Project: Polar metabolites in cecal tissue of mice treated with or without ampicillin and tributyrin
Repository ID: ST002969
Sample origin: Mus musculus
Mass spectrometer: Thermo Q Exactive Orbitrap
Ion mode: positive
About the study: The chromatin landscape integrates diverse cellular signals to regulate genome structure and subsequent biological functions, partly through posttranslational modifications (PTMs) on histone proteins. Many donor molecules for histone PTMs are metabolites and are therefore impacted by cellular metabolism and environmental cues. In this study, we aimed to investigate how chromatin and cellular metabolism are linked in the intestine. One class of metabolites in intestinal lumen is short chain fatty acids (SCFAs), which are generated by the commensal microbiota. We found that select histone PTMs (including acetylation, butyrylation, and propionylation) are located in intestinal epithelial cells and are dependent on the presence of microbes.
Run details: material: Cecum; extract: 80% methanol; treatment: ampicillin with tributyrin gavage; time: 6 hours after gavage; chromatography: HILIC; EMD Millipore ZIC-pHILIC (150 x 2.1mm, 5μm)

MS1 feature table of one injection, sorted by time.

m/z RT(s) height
228.007 1140 1.0e5
334.874 1140 9.8e4
228.910 1140 9.2e4
318.879 1140 8.9e4
268.902 1140 7.6e4
320.895 1140 5.1e4
290.884 1142 7.9e4
130.958 1144 1.7e5
380.900 1144 1.2e5
402.882 1144 5.6e4
58.065 1144 5.0e4
129.957 1145 2.5e5
304.921 1145 1.5e5
104.008 1145 7.9e4
464.883 1146 7.2e4
264.928 1147 5.4e5
105.042 1147 3.1e5
302.905 1147 2.7e5
280.923 1147 1.1e5
348.911 1147 8.2e4
340.882 1147 7.8e4
274.936 1147 6.8e4
208.938 1147 5.6e4
370.893 1147 5.6e4
448.862 1148 5.8e4
296.918 1149 5.4e5
106.971 1149 5.1e5
226.951 1149 4.7e5
318.900 1149 4.3e5
274.910 1149 2.9e5
252.928 1149 2.6e5
212.936 1149 2.6e5
132.003 1149 2.4e5
130.969 1149 2.3e5
332.916 1149 1.6e5
212.033 1149 1.1e5
258.941 1149 7.4e4
147.998 1149 5.6e4
216.067 1149 5.5e4
570.847 1150 9.2e4
548.865 1150 6.2e4
476.857 1150 5.6e4
438.880 1150 5.6e4
468.891 1150 5.0e4
191.077 1151 1.9e5
72.984 1151 1.9e5
191.103 1151 1.4e5
486.865 1152 1.1e5
446.846 1152 1.1e5
508.847 1152 6.8e4
632.848 1152 6.1e4
84.081 1153 6.0e5
169.095 1153 2.1e5
302.064 1153 1.0e5
129.102 1153 9.3e4
676.812 1154 5.6e4
155.127 1155 4.5e5
316.188 1155 7.8e4
137.103 1155 7.6e4
165.087 1155 7.0e4
261.121 1155 6.2e4
156.063 1155 6.1e4
592.829 1155 6.5e4
654.830 1155 6.4e4
716.830 1155 5.5e4
698.793 1155 5.2e4
189.135 1157 2.4e5
72.985 1157 1.6e5
70.065 1157 9.0e4
101.107 1157 8.7e4
58.065 1157 5.2e4
148.097 1163 1.3e5
132.077 1165 1.9e5
58.065 1171 6.6e4
177.123 1172 1.2e5
176.116 1174 5.0e5
184.124 1174 2.0e5
219.109 1174 1.8e5
130.097 1174 9.9e4
184.130 1174 5.8e4
186.912 1174 5.1e4
72.984 1176 1.5e5
349.230 1176 6.8e4
386.207 1178 2.3e5
70.065 1178 1.9e5
219.083 1178 1.2e5
158.092 1178 7.6e4
197.101 1180 2.1e5
72.985 1180 1.0e5
598.068 1181 8.8e4
140.082 1182 1.9e5
603.024 1183 7.6e4
625.006 1183 6.6e4
90.055 1184 4.9e5
190.107 1184 3.8e5
139.098 1184 1.9e5
128.070 1184 1.6e5
252.163 1184 1.3e5
213.075 1184 1.0e5
184.073 1184 8.9e4
308.091 1184 6.7e4
250.892 1184 6.0e4
218.186 1184 5.0e4
144.927 1186 4.9e5
118.061 1186 9.8e4
58.065 1186 6.8e4
150.112 1196 1.5e5
230.175 1196 5.3e4
100.076 1202 6.6e5
135.101 1202 3.3e5
184.920 1202 1.1e5
164.930 1204 2.2e5
72.984 1204 9.4e4
180.904 1212 1.3e5
142.948 1214 2.8e5
232.040 1216 5.0e4
72.081 1218 4.3e5
140.082 1220 1.9e5
252.049 1220 5.1e4
89.107 1222 3.4e5
158.922 1228 1.1e5
90.055 1230 4.9e5
250.051 1234 5.4e5
139.098 1234 2.0e5
58.065 1234 6.5e4
338.342 1243 6.2e4
72.984 1247 9.5e4
58.065 1257 5.5e4
58.065 1267 6.1e4
78.956 1271 1.9e5
72.985 1273 7.6e4
72.984 1281 7.8e4
140.082 1299 2.1e5
58.065 1299 6.2e4
90.055 1315 4.7e5
58.065 1329 6.3e4
146.165 1333 1.1e5
126.055 1337 7.7e4
58.065 1337 5.7e4
72.985 1341 9.8e4
58.065 1347 6.1e4
72.985 1364 9.4e4
171.149 1368 1.5e5
90.055 1370 4.7e5
100.039 1370 1.0e5
58.065 1370 7.1e4
232.165 1370 6.9e4
189.173 1370 5.2e4
106.086 1378 2.6e5
244.191 1390 1.3e5
72.985 1394 9.2e4
209.069 1402 5.7e4
139.050 1414 5.9e4
105.074 1416 1.8e5
253.122 1430 5.6e4
126.055 1448 7.7e4
58.065 1450 6.4e4
140.082 1458 2.3e5
72.985 1458 9.1e4
126.055 1458 9.0e4
256.165 1458 6.7e4
172.097 1458 6.6e4
58.065 1477 6.2e4
194.085 1483 4.2e5
204.159 1483 8.4e4
208.039 1483 5.5e4
134.081 1485 6.6e5
167.013 1485 3.9e5
119.089 1485 2.1e5
117.066 1485 7.4e4
187.133 1491 1.5e5
171.102 1491 7.4e4
168.077 1495 9.3e4
153.033 1495 6.1e4
124.039 1497 2.2e5
193.974 1497 7.5e4
118.122 1501 1.1e5
58.065 1505 6.4e4
101.115 1511 1.5e5
72.985 1511 9.1e4
116.143 1511 7.4e4
215.164 1511 5.6e4
143.040 1519 8.6e4
125.986 1523 1.4e5
141.091 1525 5.5e4
126.077 1527 7.7e4
192.062 1527 5.1e4
81.017 1529 1.3e5
72.985 1529 9.5e4
173.117 1529 7.0e4
152.036 1531 5.5e4
103.050 1535 5.3e4
109.076 1537 6.6e4
72.985 1541 8.5e4
132.077 1545 6.1e5
124.087 1559 2.4e5
113.107 1559 1.0e5
197.017 1559 5.2e4
140.082 1561 2.7e5
80.024 1561 6.0e4
